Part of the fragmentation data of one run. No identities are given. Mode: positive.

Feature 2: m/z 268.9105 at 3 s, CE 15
(56.0168,29),
(78.0263,28),
(128.0551,38),
(131.8494,29),
(132.9055,71),
(133.0882,43),
(137.8642,30),
(139.8641,61),
(155.8604,39),
(156.8885,31),
(166.9322,41),
(167.9164,60),
(170.8627,26),
(171.8565,54),
(179.8840,32),
(192.9108,44),
(193.1130,54),
(193.9170,25),
(200.1307,28),
(202.1363,28),
(208.8815,39),
(209.8729,25),
(210.8855,88),
(212.8772,44),
(214.0075,29),
(227.2115,26),
(228.8885,100),
(268.9084,31)

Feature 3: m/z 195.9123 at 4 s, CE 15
(60.9844,30),
(98.8537,29),
(107.0499,27),
(114.9718,22),
(120.9549,100),
(136.9359,54),
(139.8627,49),
(182.0538,36)

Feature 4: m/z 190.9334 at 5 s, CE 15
(72.9362,27),
(107.0496,61),
(130.9075,69),
(132.9007,15),
(132.9055,100),
(133.1728,57),
(135.0427,51),
(150.9131,83),
(150.9184,18),
(159.0807,56),
(168.9231,36),
(173.9331,28),
(178.9823,34)

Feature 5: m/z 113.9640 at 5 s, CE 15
(113.9650,65),
(114.1261,100)

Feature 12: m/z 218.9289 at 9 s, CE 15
(55.9351,100),
(56.9641,31),
(115.0936,21),
(130.9225,63),
(132.9047,31),
(136.9221,79),
(146.9205,57),
(150.9149,49),
(151.0285,28),
(151.9223,76),
(152.9226,29),
(158.9406,22),
(160.9689,32),
(167.9214,53),
(169.9314,60),
(190.9990,26),
(202.0503,22),
(203.8222,26)

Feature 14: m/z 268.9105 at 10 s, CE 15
(93.9414,8),
(100.9283,7),
(132.9047,23),
(139.8679,10),
(150.9130,20),
(155.8580,7),
(156.0411,9),
(156.8685,15),
(165.0260,9),
(165.8061,12),
(172.8631,8),
(172.9090,8),
(183.1467,15),
(184.9121,12),
(185.1083,9),
(186.8817,8),
(187.8832,9),
(205.9903,15),
(208.9472,8),
(209.8874,10),
(210.8801,100),
(211.8805,14),
(211.8912,11),
(213.7966,9),
(215.7536,16),
(228.8798,8),
(252.1815,8),
(253.1205,8)

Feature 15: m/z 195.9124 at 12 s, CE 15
(57.9187,41),
(78.0211,17),
(78.9847,38),
(111.9266,29),
(112.9577,28),
(118.9200,29),
(120.9543,100),
(124.8954,16),
(132.9530,17),
(136.0507,28),
(148.9221,17),
(150.9174,36),
(152.9091,30),
(153.9136,46),
(156.8913,17)

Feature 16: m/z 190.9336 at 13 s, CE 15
(82.9809,34),
(107.0481,58),
(112.9891,36),
(115.9432,93),
(130.9088,63),
(132.9044,81),
(133.1173,37),
(134.9238,41),
(135.0411,22),
(150.9150,100),
(166.9181,24),
(168.1090,49),
(177.0723,26)

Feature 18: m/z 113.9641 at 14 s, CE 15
(114.1700,100)

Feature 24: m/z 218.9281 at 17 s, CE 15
(114.9577,31),
(118.9198,40),
(131.9146,40),
(133.9144,84),
(136.9339,100),
(138.9620,93),
(150.9140,33),
(154.9329,42),
(168.9289,40),
(180.9015,33)

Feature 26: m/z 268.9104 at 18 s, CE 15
(67.9707,17),
(97.0917,34),
(112.8967,17),
(125.0483,24),
(133.9194,28),
(144.0787,26),
(149.9079,18),
(150.9126,26),
(155.1142,34),
(158.9527,25),
(167.9191,22),
(169.9536,27),
(171.8559,31),
(189.1256,35),
(189.8468,25),
(192.8716,67),
(200.8654,31),
(200.9741,17),
(208.8815,17),
(210.8804,100),
(211.1874,22),
(212.1031,17),
(214.1367,22),
(228.8922,77),
(250.7812,18),
(254.1331,33),
(264.7346,18),
(264.8000,24)

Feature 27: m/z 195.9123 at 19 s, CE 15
(119.0509,30),
(120.9543,65),
(124.9652,32),
(132.9049,35),
(140.8984,30),
(140.9610,70),
(144.8681,35),
(150.9133,41),
(151.9245,74),
(165.0709,100)

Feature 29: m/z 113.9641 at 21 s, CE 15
(74.6200,100)

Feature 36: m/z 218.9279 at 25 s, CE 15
(118.9234,18),
(130.9350,27),
(132.9055,100),
(132.9509,26),
(133.9079,10),
(133.9124,38),
(143.0695,26),
(144.0446,41),
(145.1030,23),
(149.9053,26),
(150.9157,26),
(151.9224,62),
(159.0834,21),
(162.9766,28),
(164.9306,17),
(166.0405,74),
(172.9234,17),
(201.8303,29),
(202.0782,39),
(205.0857,22)

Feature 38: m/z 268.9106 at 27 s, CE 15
(122.9795,20),
(131.1026,19),
(145.9332,24),
(145.9545,15),
(147.9014,15),
(149.9053,41),
(153.8667,14),
(156.8693,25),
(156.8912,18),
(166.0888,18),
(168.8352,14),
(170.0540,17),
(175.0308,20),
(182.8698,28),
(189.0619,18),
(189.9251,30),
(192.8678,18),
(192.8737,33),
(194.9976,15),
(201.8753,15),
(202.8578,14),
(210.8798,100),
(211.8800,34),
(218.8106,15),
(233.8646,15),
(239.2609,38),
(250.1367,15),
(259.1537,25)

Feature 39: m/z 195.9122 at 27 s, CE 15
(72.9356,35),
(103.9660,19),
(113.9371,19),
(113.9632,28),
(120.9543,46),
(121.9603,44),
(136.9297,32),
(138.9626,100),
(156.0426,39),
(156.9648,53),
(156.9749,36),
(157.9621,14),
(179.0556,24),
(183.9939,15)

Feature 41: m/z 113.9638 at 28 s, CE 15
(72.9372,100)

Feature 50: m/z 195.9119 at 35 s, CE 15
(72.9380,46),
(81.9188,73),
(85.0458,87),
(99.8562,25),
(99.9136,97),
(106.9396,49),
(108.0533,22),
(113.8542,22),
(113.9618,27),
(115.9640,54),
(118.9150,31),
(120.9539,65),
(127.0108,33),
(128.0491,32),
(129.0854,24),
(137.9000,56),
(138.9667,24),
(139.0238,35),
(139.9363,22),
(145.1404,40),
(148.1708,100),
(148.9087,29),
(172.1426,49),
(172.8532,30),
(186.8906,22)

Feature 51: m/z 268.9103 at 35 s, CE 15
(99.0645,28),
(121.0637,52),
(121.9611,16),
(128.0635,14),
(132.9029,25),
(139.8653,14),
(150.9150,28),
(151.9241,24),
(155.8581,49),
(158.8849,28),
(166.9354,14),
(178.8887,21),
(180.8931,16),
(180.9188,26),
(182.8537,14),
(192.8717,40),
(197.8467,22),
(199.9227,13),
(206.8930,22),
(209.8696,17),
(210.8821,100),
(211.0821,15),
(211.8933,36),
(212.8691,19),
(212.8803,14),
(224.8783,22),
(234.8657,20),
(255.8409,15)

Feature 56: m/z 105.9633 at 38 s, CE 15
(50.6985,37),
(51.0092,46),
(55.8164,100),
(62.1963,73),
(63.0125,55),
(63.8195,92),
(64.6321,80),
(65.6743,43),
(87.8475,68),
(94.3787,58)

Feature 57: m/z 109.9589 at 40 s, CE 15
(61.4780,71),
(83.0609,100)

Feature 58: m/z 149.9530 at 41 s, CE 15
(108.8762,100)

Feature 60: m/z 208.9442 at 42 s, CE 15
(151.0380,100)

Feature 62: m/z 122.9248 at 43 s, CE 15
(55.0004,40),
(56.0577,49),
(63.9521,100),
(69.0384,78),
(71.9607,39),
(73.0752,64),
(74.0520,61),
(74.0868,51),
(74.9246,77),
(76.0113,73),
(76.0751,49),
(83.8986,49),
(83.9034,52),
(85.8644,41),
(87.8901,93),
(88.9184,49),
(89.0852,76),
(93.0673,54),
(94.8841,42),
(95.0315,40),
(95.8977,50),
(96.8824,41),
(97.9267,54),
(98.9471,53),
(110.0492,71),
(110.9849,48),
(113.8787,42),
(113.9370,51)

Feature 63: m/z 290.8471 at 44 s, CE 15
(82.9311,38),
(97.9711,23),
(104.1108,38),
(115.0365,19),
(141.9695,23),
(156.0027,37),
(161.0993,38),
(165.9875,37),
(178.0022,19),
(201.2484,21),
(234.1758,37),
(248.2712,17),
(249.0156,19),
(258.9151,21),
(284.3330,100)

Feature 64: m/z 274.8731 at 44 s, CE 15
(86.9538,88),
(95.9641,38),
(103.0388,100),
(103.1286,38),
(116.0675,83),
(130.0503,96),
(152.0549,29),
(173.0551,52),
(177.9235,35),
(179.0144,48),
(181.9677,56),
(201.0462,33),
(221.0179,50),
(228.9625,29),
(267.9327,44)

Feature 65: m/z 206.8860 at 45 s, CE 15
(71.9271,17),
(126.0557,31),
(154.0707,27),
(156.0390,29),
(177.9549,52),
(178.9618,100)

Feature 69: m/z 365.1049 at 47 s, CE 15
(92.9658,1),
(96.9235,1),
(126.0546,1),
(137.9668,1),
(138.0583,1),
(141.9875,1),
(188.9713,1),
(201.9341,1),
(202.9683,1),
(203.0513,6),
(203.1161,1),
(205.0922,1),
(217.9579,1),
(224.9473,1),
(230.9659,2),
(246.9351,1),
(250.8711,1),
(253.9667,1),
(258.9664,1),
(275.8764,1),
(291.7886,1),
(305.0820,5),
(322.3290,1),
(332.9625,1),
(345.6618,1),
(347.0916,3),
(348.0971,1),
(365.1040,100)

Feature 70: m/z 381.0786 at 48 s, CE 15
(51.0075,12),
(96.0470,14),
(113.9386,13),
(131.9514,14),
(157.0477,12),
(164.0565,13),
(164.9810,16),
(167.9582,12),
(171.8061,12),
(178.0403,16),
(189.0195,12),
(189.0556,16),
(203.0563,100),
(204.0572,20),
(205.0691,25),
(210.8823,14),
(223.9936,12),
(229.1560,23),
(233.9349,18),
(250.9888,14),
(255.1539,23),
(263.8390,14),
(276.0027,12),
(284.0164,13),
(307.0145,22),
(327.0468,16),
(343.1255,14),
(345.3548,17)

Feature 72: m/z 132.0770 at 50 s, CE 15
(92.0276,100),
(102.5645,61),
(109.0530,55),
(119.0365,79)

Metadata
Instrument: Waters SYNAPT G2-S
